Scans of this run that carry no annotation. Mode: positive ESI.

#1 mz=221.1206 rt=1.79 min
#Mass	norm. int.
90.0560	100
90.9799	6
98.0246	9
100.0387	5
117.0376	7
124.0770	12
142.0893	9
155.9820	6
174.1070	6
183.7791	7
184.0944	22
202.1086	50
203.1010	7
221.1194	24

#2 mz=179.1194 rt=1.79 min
#Mass	norm. int.
91.0545	50
119.0538	45
130.9902	50
135.9315	20
146.0410	41
154.9686	29
157.9685	22
158.0359	47
160.9776	25
161.0394	40
179.1198	100

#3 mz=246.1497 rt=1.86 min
#Mass	norm. int.
100.0735	95
101.0630	44
119.0857	53
128.0227	47
133.1072	60
158.0804	48
159.0829	47
175.9292	45
182.1180	56
200.0078	52
214.0664	100
223.0046	45
228.1234	50
230.9863	55

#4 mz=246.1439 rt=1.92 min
#Mass	norm. int.
86.0974	52
87.0403	65
100.0749	94
101.0585	56
130.1050	72
181.1301	63
200.0719	63
200.1310	59
208.0646	56
216.1220	56
219.0009	100
221.0713	61
230.0904	57
235.9821	59

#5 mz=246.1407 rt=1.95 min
#Mass	norm. int.
86.0973	7
101.0600	6
115.0536	8
118.0876	7
126.0982	8
131.0845	6
132.1085	14
142.0514	8
147.1082	6
182.1179	7
194.0743	6
207.0481	6
228.1291	6
246.1431	100

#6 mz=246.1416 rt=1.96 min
#Mass	norm. int.
82.0274	5
84.0492	6
86.0987	5
101.0558	5
109.0685	5
114.0657	6
116.0689	5
124.0880	5
183.1080	8
188.0680	5
209.1289	6
220.0401	5
228.1208	6
246.1431	100

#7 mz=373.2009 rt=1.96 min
#Mass	norm. int.
106.0503	10
141.1138	9
153.0759	10
187.1054	8
230.0998	13
273.1407	11
275.0592	9
298.0037	8
301.1538	8
326.1524	10
354.1613	9
354.1876	8
355.1572	11
373.1983	100

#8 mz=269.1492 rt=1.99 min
#Mass	norm. int.
83.0878	4
85.0641	4
101.0602	9
132.0457	5
164.0666	4
168.0647	7
169.0962	4
176.0814	4
199.1090	4
212.0378	4
217.0002	4
250.1094	5
251.1024	5
269.1500	100

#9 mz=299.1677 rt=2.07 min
#Mass	norm. int.
84.0825	12
196.1000	10
205.1012	12
208.0502	10
211.1284	12
229.1280	12
237.1257	10
263.1156	10
264.0865	11
281.0751	11
282.1460	21
283.1627	10
297.1471	20
299.1663	100

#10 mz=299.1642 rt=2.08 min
#Mass	norm. int.
84.0800	8
87.0403	11
133.0772	13
137.0594	9
166.0953	12
182.0948	19
184.0773	8
209.1243	9
224.1165	8
229.1346	14
239.1049	8
253.1200	12
297.1511	11
299.1640	100

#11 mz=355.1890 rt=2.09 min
#Mass	norm. int.
116.0708	11
130.0511	10
140.0739	17
174.0537	11
176.0964	14
179.0326	11
187.0265	11
218.0831	12
303.9793	11
319.0785	11
319.1018	11
353.1522	11
353.1813	19
355.1870	100

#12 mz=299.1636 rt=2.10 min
#Mass	norm. int.
133.0731	13
150.0931	12
168.0996	14
169.1004	11
178.1656	11
182.0941	14
253.1534	14
254.1508	12
281.1038	12
281.1501	26
282.1489	19
297.1505	18
297.1777	10
299.1662	100

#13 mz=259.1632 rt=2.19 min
#Mass	norm. int.
101.0608	16
109.0291	11
122.0263	11
122.0617	11
126.0377	12
179.0542	12
181.0514	10
188.1011	10
218.1071	12
239.2437	12
240.1299	16
241.0815	18
242.1390	17
259.1638	100

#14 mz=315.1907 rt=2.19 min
#Mass	norm. int.
129.0671	9
153.1442	11
170.1160	11
173.1035	8
183.0658	8
215.1326	9
224.2677	9
251.1037	10
253.1267	8
297.1456	8
297.1807	10
313.1723	20
313.6584	11
315.1906	100

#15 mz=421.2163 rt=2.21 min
#Mass	norm. int.
147.0841	16
185.0965	13
187.1221	16
228.0877	11
235.0974	11
243.0570	15
288.1686	15
300.1321	11
304.1292	14
360.1106	17
365.1833	13
370.1793	12
401.2013	12
421.2166	100

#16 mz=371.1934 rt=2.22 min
#Mass	norm. int.
129.0691	7
130.0870	7
138.0872	7
146.0942	9
193.8437	7
200.0367	7
200.1045	23
210.0780	7
226.1090	10
250.1325	7
306.0674	8
369.1281	20
369.2027	12
371.1907	100

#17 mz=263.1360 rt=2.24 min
#Mass	norm. int.
261.1307	100
263.1349	30

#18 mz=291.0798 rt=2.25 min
#Mass	norm. int.
136.0817	11
201.1227	12
206.0285	11
206.1260	14
221.0726	10
223.1717	11
242.2549	10
248.0341	13
250.1336	10
273.0891	14
275.1001	11
289.0908	38
289.1758	16
291.0808	100

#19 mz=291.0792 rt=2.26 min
#Mass	norm. int.
139.0564	9
163.0148	9
163.0828	12
182.0846	13
215.0656	10
227.2042	12
231.0868	11
246.0752	11
246.1427	16
251.0753	10
271.1090	16
280.6877	12
289.0888	100
289.1734	20

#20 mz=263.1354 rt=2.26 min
#Mass	norm. int.
261.1307	100
263.1362	32

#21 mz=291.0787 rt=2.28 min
#Mass	norm. int.
84.0461	9
121.0655	9
144.1123	9
179.0726	10
184.0792	13
201.1223	9
247.0854	9
251.0728	14
258.0754	9
265.0922	12
273.1178	12
275.1017	9
289.0903	65
291.0821	100

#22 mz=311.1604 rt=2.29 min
#Mass	norm. int.
101.0610	6
111.0561	16
112.0594	4
156.0750	2
175.0872	2
193.1000	4
195.0719	3
210.9047	2
211.1085	23
212.1103	2
246.1824	2
263.1344	2
309.1470	3
311.1606	100

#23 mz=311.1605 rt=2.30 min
#Mass	norm. int.
83.0501	2
101.0590	4
111.0543	10
152.0731	2
208.0963	2
211.1079	24
212.1131	4
233.0934	2
285.1378	2
294.1365	2
295.1346	2
309.1407	2
309.1783	3
311.1595	100

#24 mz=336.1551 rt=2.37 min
#Mass	norm. int.
86.0976	18
176.0803	16
202.1342	20
216.1130	22
220.1062	18
258.1221	20
276.0961	16
276.1369	100
291.0862	17
300.1297	22
318.1435	34
318.1718	18
334.1468	15
336.1570	96

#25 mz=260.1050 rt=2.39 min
#Mass	norm. int.
109.1013	60
115.0366	71
145.0471	63
148.0919	56
161.0676	67
170.0910	65
174.0664	100
180.0977	73
213.0989	60
215.9960	73
236.0588	63
242.1130	73
252.0919	73
260.1049	94

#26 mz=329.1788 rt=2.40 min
#Mass	norm. int.
110.0584	5
164.1071	5
167.0852	5
168.0674	5
200.0807	4
210.1131	69
211.1155	29
220.0294	6
237.0965	5
250.1089	5
270.1226	5
287.0797	6
327.1085	6
329.1796	100

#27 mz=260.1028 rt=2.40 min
#Mass	norm. int.
107.0489	29
113.0720	45
129.1025	42
134.0493	34
142.0602	26
158.0950	33
176.0180	29
177.9801	27
193.1828	30
197.1294	40
215.1501	33
237.9465	27
257.0034	28
260.1006	100

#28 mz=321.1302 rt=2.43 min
#Mass	norm. int.
261.1297	8
319.1370	100
321.1324	35

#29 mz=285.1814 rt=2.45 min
#Mass	norm. int.
89.0604	100
90.0625	11
133.0859	68
134.0909	15
177.1118	19
178.1151	8
195.1224	4
239.1499	5
283.1751	25
285.1824	11

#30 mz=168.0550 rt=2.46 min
#Mass	norm. int.
81.0588	2
81.0732	3
86.9746	5
94.9983	3
100.0256	3
100.9912	4
118.9999	3
126.0460	8
135.0473	3
139.0513	15
142.1146	3
148.0568	6
149.0211	3
168.0539	100

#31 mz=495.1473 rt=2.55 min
#Mass	norm. int.
116.0710	11
120.0446	11
167.0523	9
173.0300	9
180.1007	12
182.0801	10
243.0455	13
304.1152	12
337.1518	14
337.2164	13
375.1919	11
383.1316	11
440.1602	10
495.1463	100

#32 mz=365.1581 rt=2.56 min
#Mass	norm. int.
86.0963	4
108.0498	2
110.0721	2
160.0744	2
168.0625	3
175.0779	2
182.0848	4
189.0421	3
195.0782	2
196.0748	2
347.1639	3
348.1892	2
363.1599	17
365.1576	100

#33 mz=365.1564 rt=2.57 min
#Mass	norm. int.
182.0828	5
183.0815	3
305.1546	9
363.1619	70
365.1577	100

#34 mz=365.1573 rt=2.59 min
#Mass	norm. int.
305.1566	9
363.1627	100
365.1592	19

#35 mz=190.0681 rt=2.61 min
#Mass	norm. int.
91.0235	4
104.0309	4
132.9923	5
138.0672	4
139.0541	12
148.0565	4
155.0465	5
161.0645	38
163.0262	12
166.9816	5
167.9733	5
175.0515	5
176.1093	6
190.0672	100

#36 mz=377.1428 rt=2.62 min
#Mass	norm. int.
159.0396	2
174.0565	2
189.0490	2
215.0707	2
219.1205	2
228.1344	2
245.0550	2
261.1272	3
263.1050	3
319.1344	12
360.1329	2
375.1207	2
375.1664	3
377.1418	100

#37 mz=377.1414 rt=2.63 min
#Mass	norm. int.
86.0948	4
136.0778	4
175.0863	4
206.1133	4
233.0666	4
233.1227	5
245.0812	4
254.0812	4
261.1283	4
295.0727	5
319.1334	14
361.1787	5
375.1621	7
377.1397	100

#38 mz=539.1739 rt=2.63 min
#Mass	norm. int.
219.1283	4
226.1546	4
281.1093	4
308.0938	4
349.0991	4
356.0878	4
417.1653	5
419.2224	13
420.2368	6
472.1563	4
524.2410	4
537.2067	5
537.2699	5
539.1747	100

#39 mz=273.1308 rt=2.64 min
#Mass	norm. int.
88.0415	6
123.0435	8
129.0994	6
150.0948	7
160.9043	6
173.0845	8
199.1162	10
211.1086	6
215.1322	7
228.1364	8
228.1667	6
248.1793	7
271.1620	11
273.1342	100

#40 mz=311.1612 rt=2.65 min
#Mass	norm. int.
101.0609	1
112.0397	2
116.0729	1
149.0717	1
193.0994	6
209.1276	4
210.1046	1
211.1088	6
212.0930	1
293.1494	6
294.1544	1
309.1399	1
309.1816	19
311.1597	100

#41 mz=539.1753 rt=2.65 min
#Mass	norm. int.
84.0464	8
159.1003	6
192.1038	7
202.0873	7
239.0855	6
281.1270	6
283.1103	16
287.1153	6
419.2217	12
420.2249	9
439.2615	8
521.1877	7
537.2601	18
539.1721	100

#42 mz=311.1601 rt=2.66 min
#Mass	norm. int.
193.0981	5
196.0946	2
209.1287	9
211.1050	8
275.1353	2
293.1468	5
294.1530	2
309.1808	42
311.1602	100

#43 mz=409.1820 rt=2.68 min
#Mass	norm. int.
120.0795	2
129.1000	1
173.0729	1
211.1080	2
236.0863	1
242.0868	2
249.0227	1
257.1251	1
290.1616	1
307.1718	2
404.3096	1
406.6717	1
407.1877	11
409.1823	100

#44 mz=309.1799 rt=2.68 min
#Mass	norm. int.
84.0826	2
101.0572	3
146.0571	2
147.0962	3
163.1243	4
190.1126	2
205.0934	2
209.1297	20
210.1302	2
211.1021	4
244.0889	2
293.1488	3
307.1699	3
309.1818	100

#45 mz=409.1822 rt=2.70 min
#Mass	norm. int.
205.0927	3
349.1844	6
407.1893	51
409.1836	100

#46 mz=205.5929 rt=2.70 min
#Mass	norm. int.
126.0423	5
137.0116	5
139.0521	30
145.0181	25
148.0581	8
152.0610	7
160.0570	5
161.0666	68
163.0261	19
181.0401	5
183.0781	100
189.0410	21
193.0394	5

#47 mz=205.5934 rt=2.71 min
#Mass	norm. int.
109.0492	5
119.0059	5
139.0512	31
145.0199	15
161.0660	77
162.9766	6
163.0268	16
174.0735	10
181.0381	16
183.0788	100
184.0780	12
185.0615	6
187.0258	5
189.0424	18

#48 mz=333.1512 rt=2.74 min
#Mass	norm. int.
86.0949	7
128.1108	4
136.0779	3
173.1315	4
201.1253	12
217.0129	3
230.1125	3
233.1413	4
287.1489	4
293.0142	8
295.1053	3
331.1418	3
331.1715	4
333.1522	100

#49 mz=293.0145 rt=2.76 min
#Mass	norm. int.
116.0692	10
134.0586	8
175.0778	9
175.9739	7
178.0733	12
193.1421	7
204.1379	7
223.1039	9
224.0748	22
236.0777	19
248.0283	8
253.0238	10
264.0788	10
293.0139	100

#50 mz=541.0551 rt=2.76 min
#Mass	norm. int.
156.0111	45
157.0150	5
271.0319	100
272.0304	11
273.0311	5

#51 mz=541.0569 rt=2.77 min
#Mass	norm. int.
156.0115	49
271.0316	100
272.0331	14
273.0280	6

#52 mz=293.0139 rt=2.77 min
#Mass	norm. int.
111.8935	7
134.0599	7
166.0456	10
171.1394	9
202.1026	11
221.8220	8
224.0758	12
237.1412	9
243.0621	10
269.0000	13
274.1122	8
275.9199	7
291.1310	11
293.0121	100

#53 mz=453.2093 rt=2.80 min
#Mass	norm. int.
129.1018	1
166.0644	1
182.0855	1
183.1176	1
233.0638	1
271.0435	1
277.0950	1
329.2396	1
405.0799	1
408.1390	1
446.6988	1
446.7720	1
451.2151	9
453.2098	100

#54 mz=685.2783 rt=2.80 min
#Mass	norm. int.
89.0604	19
133.0852	29
156.0116	11
177.1121	6
271.0321	11
415.2542	100
416.2572	25
417.2587	6

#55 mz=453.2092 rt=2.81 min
#Mass	norm. int.
393.2093	15
451.2157	100
453.2109	36

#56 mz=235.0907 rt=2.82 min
#Mass	norm. int.
85.0637	19
115.0130	20
139.0560	37
147.0379	42
160.9941	21
161.0652	30
182.0591	61
183.0797	56
204.0749	37
205.0892	64
206.0172	21
207.0541	23
213.0753	28
235.0889	100

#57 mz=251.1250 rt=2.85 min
#Mass	norm. int.
98.9777	11
105.0486	15
112.0404	8
136.0741	9
166.1376	11
191.0728	14
191.1553	7
205.1349	13
206.0447	8
208.1159	8
223.1470	8
234.0735	8
242.1455	9
251.1225	100

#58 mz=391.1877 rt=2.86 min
#Mass	norm. int.
145.0774	2
180.1133	2
213.8427	2
245.1280	4
246.1263	3
255.1425	2
261.1327	2
273.1249	26
274.1308	3
289.1682	2
291.1303	4
363.1366	2
389.1703	2
391.1870	100

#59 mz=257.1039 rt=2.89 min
#Mass	norm. int.
116.9658	10
125.0255	11
138.0334	31
147.0377	46
160.0456	16
160.9883	9
178.9959	14
182.0596	15
205.0174	27
223.0278	9
226.0868	9
240.2007	9
249.0452	29
257.1061	100

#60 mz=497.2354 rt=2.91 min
#Mass	norm. int.
265.1044	6
437.2357	8
495.2416	93
497.2369	100

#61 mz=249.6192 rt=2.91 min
#Mass	norm. int.
139.0566	6
145.0168	12
161.0657	26
163.0287	24
177.0396	5
181.0375	9
183.0772	21
189.0441	16
196.0879	8
205.0923	53
207.0525	32
227.1054	100
233.0694	44
240.1045	5

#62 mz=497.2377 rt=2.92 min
#Mass	norm. int.
437.2361	11
495.2411	100
497.2398	16

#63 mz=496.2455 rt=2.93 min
#Mass	norm. int.
265.1058	4
437.2358	38
438.2397	6
496.2457	100

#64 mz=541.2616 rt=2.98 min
#Mass	norm. int.
164.0722	1
175.0850	1
182.0845	1
201.8776	1
219.0795	1
227.0877	1
271.1304	1
305.1889	1
438.1725	1
444.1259	1
469.2718	1
539.2281	1
539.2661	2
541.2629	100

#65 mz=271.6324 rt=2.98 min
#Mass	norm. int.
145.0186	16
161.0645	32
163.0281	22
174.0721	16
183.0783	28
189.0442	27
196.0862	20
205.0881	13
207.0542	28
218.1001	12
227.1051	41
233.0706	30
249.1182	100
251.0820	26

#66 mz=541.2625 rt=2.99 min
#Mass	norm. int.
481.2623	9
539.2684	68
541.2629	100

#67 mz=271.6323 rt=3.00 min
#Mass	norm. int.
89.0607	23
139.0523	15
145.0197	21
161.0637	54
163.0292	23
174.0741	21
183.0779	15
189.0438	53
205.0928	32
207.0540	45
227.1043	68
233.0702	63
249.1179	100
251.0807	65

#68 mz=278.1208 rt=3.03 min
#Mass	norm. int.
120.0844	15
128.0642	12
132.1054	12
145.0152	11
152.0587	16
166.0825	19
181.0648	20
181.0901	12
183.0811	14
205.0877	20
225.0907	24
251.0718	14
261.1770	11
278.1207	100

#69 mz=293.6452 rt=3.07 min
#Mass	norm. int.
145.0181	41
161.0676	23
163.0266	31
183.0760	17
189.0428	35
196.0890	16
205.0933	19
207.0555	68
218.0991	25
233.0707	59
249.1169	43
251.0809	41
271.1318	100
277.0953	64

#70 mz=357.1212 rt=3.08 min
#Mass	norm. int.
120.0823	15
131.0490	12
212.0976	13
216.1581	11
241.1553	11
254.0921	19
267.1161	13
274.1470	12
301.7590	12
311.1150	100
312.1201	16
340.1225	15
354.1584	12
355.1752	21

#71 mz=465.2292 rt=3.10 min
#Mass	norm. int.
86.0969	6
89.0611	7
189.0503	6
259.1188	6
290.0876	6
291.1577	6
321.1815	6
446.3280	40
447.3346	13
456.7347	6
457.2149	6
462.3149	7
463.2590	9
465.2359	100

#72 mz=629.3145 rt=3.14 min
#Mass	norm. int.
137.0988	1
144.0223	1
216.1584	1
233.0737	1
260.3167	1
266.0973	1
315.1669	1
424.7619	1
430.0473	1
496.1652	1
626.2341	1
627.2062	1
627.3174	3
629.3146	100

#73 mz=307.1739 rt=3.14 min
#Mass	norm. int.
89.0604	100
90.0588	7
126.0907	8
131.0644	8
133.0876	47
136.0779	8
144.0774	30
166.0887	35
177.1136	23
182.0839	12
188.1018	19
246.1280	6
265.1733	8
283.1779	6

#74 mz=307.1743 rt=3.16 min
#Mass	norm. int.
89.0590	100
131.0684	6
133.0874	45
136.0775	12
144.0767	28
161.0720	7
166.0882	11
175.0926	6
177.1098	14
185.1084	6
187.1034	7
188.1016	15
219.0888	7
252.0961	6

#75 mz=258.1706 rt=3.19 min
#Mass	norm. int.
83.0874	6
90.9972	6
97.1039	6
113.0419	6
116.0720	100
117.0721	9
177.0787	13
190.1131	8
193.0278	9
209.0754	7
215.1105	6
240.1574	27
241.1603	14
258.1674	65

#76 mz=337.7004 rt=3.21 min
#Mass	norm. int.
89.0600	100
133.0854	53
144.0789	44
145.0173	26
166.0892	57
188.1026	38
207.0528	23
210.1164	22
233.0694	62
251.0802	31
262.1289	21
277.0937	20
315.1569	47
329.1844	24

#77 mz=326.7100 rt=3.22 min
#Mass	norm. int.
89.0599	52
124.0799	10
126.0896	8
133.0855	34
136.0771	21
155.0977	8
164.0708	86
165.0742	14
166.0913	13
177.1116	25
182.0812	100
183.0827	15
199.1265	10
221.1384	8

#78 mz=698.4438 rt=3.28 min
#Mass	norm. int.
89.0604	23
133.0866	25
177.1125	10
679.4116	28
680.4150	8
696.4388	100
698.4440	8

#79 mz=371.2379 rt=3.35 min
#Mass	norm. int.
80.0554	17
87.0449	8
89.0605	100
102.0681	14
133.0867	87
144.0773	13
155.0999	19
166.0889	10
177.1122	57
188.1040	12
199.1248	12
210.1177	9
221.1407	18
362.2270	9

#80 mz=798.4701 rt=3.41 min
#Mass	norm. int.
87.0434	20
89.0596	21
123.8907	13
133.0889	16
147.0623	13
353.1275	10
362.1728	11
375.1495	11
379.2144	10
472.2162	11
745.4040	25
781.4495	17
796.3708	16
798.4659	100

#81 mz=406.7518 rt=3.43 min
#Mass	norm. int.
80.0550	16
87.0451	8
89.0602	86
90.0636	7
102.0681	25
111.0752	5
124.0799	18
131.0682	6
133.0867	100
146.0937	11
155.1000	26
177.1121	61
199.1252	19
221.1392	18

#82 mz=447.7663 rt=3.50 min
#Mass	norm. int.
89.0606	89
133.0862	100
144.0784	38
166.0912	28
177.1115	36
188.1031	45
199.1270	15
210.1162	16
221.1393	23
232.1291	20
254.1412	17
429.2606	14
436.7704	12
439.2535	48

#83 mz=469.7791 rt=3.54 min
#Mass	norm. int.
89.0612	100
124.0792	15
133.0882	84
144.0773	24
166.0908	40
177.1129	45
188.1036	37
210.1171	19
221.1421	15
232.1332	23
243.1540	22
276.1564	34
450.2750	24
461.2710	76

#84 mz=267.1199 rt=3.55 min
#Mass	norm. int.
96.0503	7
120.0810	8
121.0641	8
124.0578	6
126.0859	6
183.1148	8
191.0773	9
214.1261	10
232.1059	12
235.0702	9
243.1173	7
247.1376	7
248.0388	11
267.1229	100

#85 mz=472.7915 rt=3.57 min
#Mass	norm. int.
80.0555	18
87.0428	8
89.0601	92
102.0683	12
124.0820	19
133.0867	100
146.0977	7
155.0979	28
177.1122	48
178.1146	6
199.1258	19
221.1362	10
243.1505	11
265.1633	6

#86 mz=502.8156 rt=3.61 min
#Mass	norm. int.
89.0600	68
124.0797	12
133.0867	100
144.0776	12
155.0997	13
166.0905	14
177.1120	46
188.1037	21
199.1239	14
210.1164	14
221.1398	29
309.1940	8
501.2516	10
502.8164	8

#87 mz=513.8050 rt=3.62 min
#Mass	norm. int.
89.0607	100
133.0860	60
134.0905	23
166.0888	34
177.1135	39
188.1025	19
221.1403	23
232.1319	27
254.1445	36
494.3038	22
502.8148	25
505.2957	62
505.7997	24
513.8022	52

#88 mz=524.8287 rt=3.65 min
#Mass	norm. int.
89.0605	62
133.0862	100
150.0927	15
168.1021	26
177.1135	41
188.1024	14
199.1242	18
221.1375	30
232.1301	15
243.1513	24
254.1396	18
321.1816	71
322.1863	15
523.2712	19

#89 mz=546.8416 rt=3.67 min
#Mass	norm. int.
89.0607	100
133.0859	100
144.0775	20
166.0896	14
175.0973	13
177.1119	64
188.1061	16
199.1253	32
221.1376	20
232.1302	19
243.1522	18
265.1600	16
343.1656	22
545.2900	41

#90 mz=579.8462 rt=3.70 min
#Mass	norm. int.
89.0607	75
133.0858	100
177.1134	41
193.0483	26
210.1211	22
221.1406	21
232.1302	28
568.8578	31
569.3568	25
571.3303	49
571.8372	25
577.3788	33
577.8802	18
579.8456	90

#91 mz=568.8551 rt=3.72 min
#Mass	norm. int.
89.0605	100
117.0907	13
133.0852	76
144.0796	20
166.0892	20
177.1129	59
188.1057	15
199.1293	15
210.1164	12
221.1363	44
243.1498	25
265.1638	14
560.8506	12
567.3018	41

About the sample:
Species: Homo sapiens
Acquired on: maXis impact HD
Preparation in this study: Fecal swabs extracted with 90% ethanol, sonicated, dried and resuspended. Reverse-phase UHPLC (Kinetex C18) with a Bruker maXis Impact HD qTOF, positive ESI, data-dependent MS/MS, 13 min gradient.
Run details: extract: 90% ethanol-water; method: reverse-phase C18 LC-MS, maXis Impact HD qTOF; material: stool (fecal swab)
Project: American Gut Phase 1 - Metabolomics
Tags: human, stool, fecal, metabolome
MassIVE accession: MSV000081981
